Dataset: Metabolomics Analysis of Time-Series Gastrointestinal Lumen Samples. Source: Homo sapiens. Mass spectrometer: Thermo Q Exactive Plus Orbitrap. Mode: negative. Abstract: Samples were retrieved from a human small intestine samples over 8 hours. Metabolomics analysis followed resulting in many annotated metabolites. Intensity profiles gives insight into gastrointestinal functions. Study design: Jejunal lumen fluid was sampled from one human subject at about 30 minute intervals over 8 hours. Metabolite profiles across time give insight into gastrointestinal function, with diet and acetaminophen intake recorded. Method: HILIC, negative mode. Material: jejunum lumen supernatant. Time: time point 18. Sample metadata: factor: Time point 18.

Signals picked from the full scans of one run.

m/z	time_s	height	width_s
452.3169	292	1.0e5	5
449.2713	292	2.7e5	10
546.2028	292	1.0e5	2
112.3268	292	4.7e5	10
548.2305	292	2.9e5	14
899.6245	292	2.2e5	4
112.3293	292	2.2e5	14
445.6995	292	1.4e5	3
485.2852	292	1.4e5	12
450.9340	292	1.2e5	3
531.2979	293	9.2e4	2
130.0493	294	9.3e4	5
61.9868	294	1.6e5	7
135.0253	295	1.2e5	3
446.2898	296	4.3e5	4
448.1265	296	3.6e5	2
222.0758	296	8.4e4	4
100.9319	296	6.5e5	2
101.9321	296	9.5e4	29
61.9868	297	1.1e5	4
516.2916	297	1.8e5	12
448.4725	297	3.6e5	4
448.1260	297	3.5e5	1
540.3346	297	2.0e5	2
75.0071	297	9.9e4	10
448.4909	298	1.7e5	4
116.0239	298	1.1e5	11
294.6180	299	1.3e5	3
301.6260	300	9.7e4	3
114.0227	300	2.3e5	2
555.2975	300	1.4e5	3
171.8300	300	1.1e5	7
538.3193	300	1.0e5	2
167.0545	300	8.4e4	4
98.9052	300	8.2e4	7
61.9868	301	2.1e5	3
114.0228	301	3.2e5	1
161.0248	301	1.7e5	22
531.2977	301	1.4e5	4
140.9844	301	8.7e4	6
228.9922	301	7.3e4	18
65.0129	302	2.4e5	20
169.8324	302	1.9e5	7
133.0297	302	1.8e5	2
167.8351	302	1.8e5	7
197.8065	302	1.7e5	5
195.8094	302	1.3e5	6
186.9214	302	9.9e4	6
100.9320	303	6.4e5	2
112.9842	303	3.6e5	1
560.3183	303	8.1e4	7
138.0180	303	7.2e4	31
114.0228	303	3.4e5	1
159.0260	303	1.0e5	19
90.0262	303	5.4e5	1
140.9843	303	8.9e4	2
133.0297	304	2.1e5	4
224.0606	304	7.1e4	2
294.6183	304	1.2e5	2
115.9190	305	2.2e5	5
136.8615	305	2.5e5	82
144.9218	305	1.8e5	35
301.6261	305	8.2e4	2
289.0666	306	7.4e4	3
84.0075	306	8.6e4	19
140.9844	306	7.5e4	2
243.0611	306	1.9e5	3
115.0688	307	4.8e5	1
333.0927	307	1.5e5	3
279.0379	307	1.4e5	4
219.0669	307	1.2e5	5
89.0196	307	1.1e5	4
135.0254	307	3.9e5	7
65.0129	307	2.4e5	3
208.0602	307	2.2e5	5
134.8929	307	1.5e5	2
555.2980	307	1.0e5	2
235.0439	307	8.7e4	16
323.6210	307	8.0e4	3
114.0228	307	4.0e5	4
61.9868	307	3.2e5	9
103.0020	307	1.8e5	7
87.0072	307	1.2e5	11
179.0324	307	1.1e5	18
134.0290	307	9.8e4	16
75.0071	307	9.1e4	9
90.0263	307	4.2e5	1
186.0441	307	3.6e5	17
255.1235	307	1.3e5	5
116.9269	308	2.2e5	6
90.0261	308	5.0e5	9
510.2511	308	4.1e5	5
254.6218	308	4.7e5	5
135.0254	308	4.0e5	3
165.0177	308	1.1e5	22
112.9842	308	3.1e5	1
114.0228	309	3.7e5	2
133.0297	310	2.1e5	2
103.0020	310	1.5e5	19
115.9190	310	2.4e5	2
504.3316	311	9.8e4	4
117.0175	311	8.9e4	7
116.9269	311	2.4e5	2
112.9840	311	3.8e5	3
114.0228	311	3.7e5	2
133.0297	311	2.3e5	4
243.9669	311	3.2e5	20
135.0254	311	2.9e5	3
140.9844	311	8.5e4	3
115.9191	312	2.4e5	2
160.9339	312	1.2e5	20
114.0228	313	3.2e5	1
201.0252	313	1.2e5	4
89.0073	313	1.4e5	1
158.0192	313	8.9e4	4
89.0372	313	7.4e4	1
65.0129	313	2.1e5	5
100.9320	313	6.0e5	4
114.0228	314	3.2e5	2
116.0239	314	8.9e4	1
115.9191	314	2.5e5	2
140.9844	314	8.9e4	2
116.9269	314	2.4e5	1
85.0027	314	9.0e4	15
65.0129	314	1.9e5	1
100.9320	315	5.7e5	2
112.9840	315	3.6e5	1
135.0254	315	2.5e5	2
506.2636	315	9.7e4	4
390.2384	315	8.4e4	3
201.0366	315	3.4e5	8
115.9190	315	2.3e5	3
140.9844	315	9.0e4	3
311.1675	315	7.7e4	30
112.9840	315	3.5e5	4
146.9814	315	1.6e5	7
192.9967	315	1.5e5	16
114.0228	315	3.1e5	2
61.9868	316	2.9e5	8
116.9269	316	2.5e5	3
65.0129	316	2.1e5	11
221.9016	317	7.4e4	12
500.2938	317	8.1e4	3
162.8375	318	2.4e5	9
171.8300	318	1.5e5	8
224.0606	318	1.5e5	3
515.2662	318	7.9e4	3
197.8065	318	4.3e5	3
169.8324	318	2.8e5	8
167.8352	318	2.6e5	8
257.8181	318	1.4e5	3
534.2489	318	3.0e5	4
128.0666	318	7.9e4	3
195.8095	319	3.3e5	4
510.2513	319	3.1e5	3
160.8404	319	2.6e5	9
199.8036	319	2.0e5	4
164.8345	319	8.3e4	9
512.7686	319	1.2e5	3
75.0072	319	7.7e4	3
89.0072	320	1.1e5	4
100.9320	320	5.2e5	4
241.1183	320	2.6e5	3
75.0071	320	9.6e4	4
615.3670	320	9.8e4	2
203.1585	321	4.4e5	4
87.0072	321	2.6e5	2
186.9214	322	9.0e4	9
133.0490	322	8.1e4	12
291.2113	322	8.8e4	3
228.0996	322	8.3e4	5
201.0367	322	6.2e5	5
112.9840	322	4.2e5	2
282.1548	322	3.4e5	3
157.0103	322	3.4e5	8
238.1285	322	2.1e5	4
462.2846	323	1.7e5	4
89.0070	323	1.2e5	3
116.0240	323	9.7e4	11
140.9844	323	8.5e4	2
135.0256	324	1.9e5	1
133.0490	324	9.3e4	6
504.3316	325	4.4e5	3
112.9840	325	3.9e5	3
87.0072	325	3.7e5	5
229.9512	325	2.2e5	9
506.3104	325	7.3e4	3
484.2819	325	7.1e4	5
612.3290	325	1.5e5	3
140.9845	325	9.8e4	3
588.3292	326	3.9e5	4
89.0070	326	1.1e5	2
226.9952	326	9.3e4	5
114.0228	326	2.3e5	2
61.9868	327	2.4e5	9
300.6365	327	9.8e4	4
134.8635	327	6.1e5	23
116.9269	327	2.7e5	3
171.9454	327	2.2e5	21
115.9191	327	2.1e5	4
